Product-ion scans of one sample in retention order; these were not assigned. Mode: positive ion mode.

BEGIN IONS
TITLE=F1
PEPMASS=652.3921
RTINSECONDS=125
208.1084 175
211.1460 83
217.1198 255
226.1185 66
314.1728 999
315.1730 103
321.1933 92
322.1757 120
339.2036 129
634.3571 100
END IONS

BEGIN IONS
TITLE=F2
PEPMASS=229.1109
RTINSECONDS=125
125.0776 120
138.0657 70
147.0988 76
151.0913 84
157.0724 78
158.0245 93
181.0972 999
184.0627 221
215.8000 82
227.0794 129
END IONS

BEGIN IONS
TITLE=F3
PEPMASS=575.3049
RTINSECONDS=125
120.0827 315
198.1298 186
215.1425 298
217.1310 371
226.1152 188
230.1145 332
245.1295 347
246.1329 230
331.1613 327
428.2156 999
END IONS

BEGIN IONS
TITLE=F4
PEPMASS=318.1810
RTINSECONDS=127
84.0838 174
120.0815 200
125.0773 174
147.1160 219
153.1024 230
227.1210 320
228.1185 126
244.1684 376
256.1217 136
300.1730 999
END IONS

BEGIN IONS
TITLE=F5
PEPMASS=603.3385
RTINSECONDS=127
147.0784 113
169.1355 110
197.1298 213
227.1055 50
233.1333 77
244.1321 999
245.1326 116
261.1276 81
360.1965 61
407.1932 60
END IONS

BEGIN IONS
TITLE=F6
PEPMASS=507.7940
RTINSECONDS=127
155.0934 217
217.1192 922
235.1222 283
237.1205 278
266.1248 538
314.1730 999
345.1650 230
363.1764 381
473.2249 185
474.2062 389
END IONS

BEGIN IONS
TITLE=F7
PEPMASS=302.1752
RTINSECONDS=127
70.0660 542
130.0524 363
136.0764 999
137.0718 175
147.0773 260
169.1344 336
195.1392 164
197.1288 605
227.1043 435
233.1283 524
END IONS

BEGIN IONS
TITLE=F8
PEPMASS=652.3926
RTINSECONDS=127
208.1081 124
209.0950 63
217.1195 196
226.1215 71
276.1712 71
314.1736 999
315.1769 109
322.1810 109
339.2033 195
634.3555 68
END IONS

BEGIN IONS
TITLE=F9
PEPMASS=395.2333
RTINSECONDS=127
70.0649 347
110.0739 585
121.0830 193
155.0941 691
156.0780 154
217.1175 498
218.1254 198
245.1294 193
249.0974 480
266.1287 999
END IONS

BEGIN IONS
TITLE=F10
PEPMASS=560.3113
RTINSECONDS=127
70.0686 33
203.1057 259
217.1198 999
218.1210 73
231.0990 544
232.1049 41
245.1221 47
330.2058 36
331.2047 32
END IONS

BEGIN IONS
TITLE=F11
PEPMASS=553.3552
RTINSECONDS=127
147.0769 208
183.1511 95
197.1278 54
211.1458 195
212.1062 134
227.1076 54
244.1304 999
245.1338 98
327.1660 140
440.2460 56
END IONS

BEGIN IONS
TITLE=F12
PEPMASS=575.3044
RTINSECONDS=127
120.0838 270
217.1352 999
226.1182 253
230.1165 297
244.1265 250
245.1281 376
323.1670 185
331.1586 648
332.1604 335
428.2114 994
END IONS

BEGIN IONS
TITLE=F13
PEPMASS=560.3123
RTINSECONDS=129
86.0971 63
168.0671 67
185.0896 81
203.1040 437
204.1071 61
217.1193 999
218.1234 110
231.0990 599
245.1181 57
330.2067 66
END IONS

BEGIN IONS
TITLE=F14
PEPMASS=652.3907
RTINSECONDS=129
181.1008 81
208.1086 133
209.1006 78
217.1209 214
226.1221 83
276.1688 81
314.1731 999
315.1740 171
322.1792 85
339.2009 171
END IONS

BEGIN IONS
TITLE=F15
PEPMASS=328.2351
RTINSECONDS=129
70.0688 176
169.1376 87
183.1496 527
208.1112 124
211.1459 117
213.1265 89
215.1434 615
229.1559 999
230.1568 146
322.1656 115
END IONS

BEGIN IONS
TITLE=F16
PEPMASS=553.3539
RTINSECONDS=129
147.0770 124
183.1495 113
211.1453 310
212.1065 184
227.1055 65
244.1305 999
245.1332 60
310.2116 50
327.1710 81
343.1958 69
END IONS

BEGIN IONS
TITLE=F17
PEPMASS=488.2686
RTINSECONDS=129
70.0688 192
120.0829 350
126.0567 242
147.0796 106
197.1294 130
217.1318 532
244.1309 999
245.1220 308
246.1421 116
341.1819 651
END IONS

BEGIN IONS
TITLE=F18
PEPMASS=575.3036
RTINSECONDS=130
120.0832 501
198.1284 168
201.1275 176
217.1340 660
226.1156 301
231.1005 146
245.1325 533
331.1601 607
419.2104 181
428.2107 999
END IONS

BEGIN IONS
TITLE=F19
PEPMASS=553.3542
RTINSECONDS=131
147.0769 182
169.1350 51
183.1493 192
211.1447 184
227.1025 32
244.1310 999
245.1336 108
246.1339 38
310.2148 41
407.2683 34
END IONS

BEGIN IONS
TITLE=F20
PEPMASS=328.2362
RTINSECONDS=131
70.0666 541
98.0634 131
146.0266 134
169.1348 111
183.1520 242
209.0946 162
215.1395 820
229.1562 999
230.1562 176
322.1650 109
END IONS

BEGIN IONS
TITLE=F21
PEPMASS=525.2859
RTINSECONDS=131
130.0523 49
147.0793 163
227.1018 87
244.1305 999
245.1348 114
END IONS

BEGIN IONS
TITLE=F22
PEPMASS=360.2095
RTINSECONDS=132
70.0672 99
86.1004 103
98.0532 101
104.0497 99
175.1221 80
201.1133 92
213.1241 117
229.1570 999
230.1562 268
302.1422 80
END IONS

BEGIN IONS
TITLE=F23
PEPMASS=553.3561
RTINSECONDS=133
147.0780 178
169.1353 33
183.1519 167
211.1456 308
227.1035 52
244.1327 999
245.1335 129
310.2145 55
END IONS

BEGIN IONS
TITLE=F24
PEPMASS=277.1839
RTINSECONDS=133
70.0685 386
84.0477 371
86.0959 406
147.0788 449
169.1360 268
183.1522 999
184.1530 292
197.1303 303
211.1456 338
227.1041 565
END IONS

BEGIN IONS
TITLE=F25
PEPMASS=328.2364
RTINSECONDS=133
70.0658 150
86.0997 70
116.0722 80
129.1021 81
169.1363 115
183.1511 137
215.1423 999
216.1448 168
229.1540 210
230.1530 56
END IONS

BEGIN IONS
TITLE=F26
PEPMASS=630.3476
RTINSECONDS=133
147.0789 184
227.1055 74
240.1368 60
244.1305 999
245.1342 170
337.1882 62
359.2068 40
369.1916 94
387.2001 74
391.1982 112
END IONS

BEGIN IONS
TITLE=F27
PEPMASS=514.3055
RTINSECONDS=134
155.0818 517
169.1339 293
187.0725 188
197.1294 350
243.1340 294
256.1284 271
284.1264 999
302.1369 181
318.1677 208
415.2225 978
END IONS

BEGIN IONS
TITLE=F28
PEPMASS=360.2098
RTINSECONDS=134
70.0170 65
70.0703 135
86.0946 72
104.0564 85
171.1303 65
183.1549 196
201.1127 78
229.1543 999
230.1585 148
247.1101 235
END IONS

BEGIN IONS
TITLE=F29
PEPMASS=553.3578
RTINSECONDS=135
147.0779 201
169.1341 51
183.1511 182
211.1461 267
227.1048 55
244.1320 999
245.1342 121
310.2129 32
343.1976 32
END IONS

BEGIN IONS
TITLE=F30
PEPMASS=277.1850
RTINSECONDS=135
70.0660 999
84.0477 314
86.0969 370
169.1366 382
183.1513 955
211.1474 840
212.1485 461
227.0997 420
244.1313 402
264.2104 361
END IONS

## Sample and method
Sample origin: Pseudomonas aeruginosa
MS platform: microTOF LC
Preparation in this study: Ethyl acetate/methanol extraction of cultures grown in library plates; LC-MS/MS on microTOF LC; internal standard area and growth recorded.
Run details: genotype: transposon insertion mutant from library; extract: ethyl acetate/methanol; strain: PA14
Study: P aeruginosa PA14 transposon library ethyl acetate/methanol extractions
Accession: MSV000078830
